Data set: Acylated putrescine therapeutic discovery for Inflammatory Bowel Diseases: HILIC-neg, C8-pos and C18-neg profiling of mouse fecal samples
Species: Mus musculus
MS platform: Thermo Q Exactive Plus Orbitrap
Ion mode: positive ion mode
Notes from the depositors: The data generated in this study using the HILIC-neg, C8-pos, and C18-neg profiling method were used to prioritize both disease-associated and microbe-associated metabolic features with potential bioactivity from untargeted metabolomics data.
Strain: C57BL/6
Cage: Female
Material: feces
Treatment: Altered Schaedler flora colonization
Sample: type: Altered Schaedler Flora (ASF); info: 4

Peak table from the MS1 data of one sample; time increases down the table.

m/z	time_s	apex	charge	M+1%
554.513	488	8.8e5	1	37
412.415	488	6.8e5	1	25
479.407	488	5.6e5	1	28
474.452	488	5.2e5	1	37
457.425	488	3.7e5	-	-
637.222	488	4.9e5	-	-
842.615	488	5.6e5	-	-
455.409	488	4.1e5	1	31
843.284	489	6.2e5	-	-
578.686	489	3.9e5	-	-
750.560	489	1.4e6	-	-
765.235	489	1.3e6	-	-
560.504	489	1.2e6	1	36
536.504	489	9.7e5	1	35
636.470	489	9.7e5	2	90
636.721	489	9.3e5	1	11
576.461	489	6.8e5	1	32
750.893	489	6.6e5	-	-
416.397	489	5.8e5	-	-
706.263	489	3.3e5	2	56
751.228	489	3.5e5	-	-
695.007	489	3.1e5	2	112
842.949	489	6.7e5	1	32
736.553	489	3.7e5	-	-
415.393	490	1.8e6	-	-
625.714	490	1.3e6	2	44
567.177	490	1.1e6	-	-
578.184	490	1.0e6	-	-
567.428	490	8.4e5	-	-
827.939	490	7.0e5	3	135
537.488	490	5.5e5	1	49
726.529	490	5.1e5	1	47
432.420	490	4.9e5	1	28
695.257	490	3.8e5	2	65
843.618	490	3.6e5	-	-
691.575	490	3.4e5	1	41
540.535	490	3.2e5	1	40
835.533	490	9.3e5	1	53
566.927	490	7.3e5	-	-
813.264	490	8.6e5	3	127
857.515	490	5.9e5	1	41
690.543	490	4.9e5	1	41
684.251	491	4.9e5	-	-
684.000	491	3.8e5	2	105
735.550	491	1.9e6	-	-
749.890	491	1.6e6	3	118
555.920	491	7.0e5	1	19
677.508	491	5.0e5	1	47
655.526	491	1.7e6	1	44
614.707	491	1.3e6	-	-
614.457	491	9.7e5	2	97
625.463	491	9.0e5	2	108
556.171	491	8.6e5	2	40
672.553	491	5.8e5	1	46
567.679	491	3.5e5	-	-
891.312	491	3.1e5	1	56
735.215	492	1.7e6	1	39
762.609	492	1.2e6	-	-
673.244	492	6.6e5	2	50
556.422	492	5.9e5	-	-
876.560	492	4.8e5	1	57
739.510	492	3.7e5	-	-
490.426	492	5.6e5	-	-
785.594	492	5.2e5	1	27
738.506	492	7.0e5	-	-
763.612	492	5.5e5	1	28
673.495	492	5.2e5	-	-
799.591	492	5.0e5	-	-
891.648	492	3.9e5	-	-
679.527	492	3.5e5	1	41
735.884	493	1.4e6	-	-
798.588	493	1.1e6	3	122
562.520	493	6.7e5	1	39
615.209	493	5.8e5	-	-
536.166	493	8.2e5	1	51
662.739	493	4.3e5	-	-
672.993	493	4.4e5	-	-
1072.796	493	4.5e5	-	-
799.257	494	1.2e6	-	-
545.164	494	9.3e5	2	44
545.415	494	7.8e5	-	-
792.553	494	7.0e5	1	63
584.502	494	6.9e5	1	42
736.488	494	4.5e5	1	52
608.502	494	3.5e5	-	-
603.701	494	1.4e6	-	-
603.450	494	8.9e5	2	109
661.987	494	7.2e5	2	89
1072.294	494	6.7e5	1	41
784.916	494	6.0e5	-	-
604.202	494	5.0e5	-	-
861.961	494	4.3e5	-	-
651.732	494	4.1e5	-	-
891.982	494	3.2e5	-	-
785.251	494	3.1e5	-	-
662.237	495	8.5e5	1	14
803.540	495	4.2e5	-	-
371.264	495	3.7e5	-	-
769.573	495	1.3e6	-	-
760.513	495	4.0e5	1	46
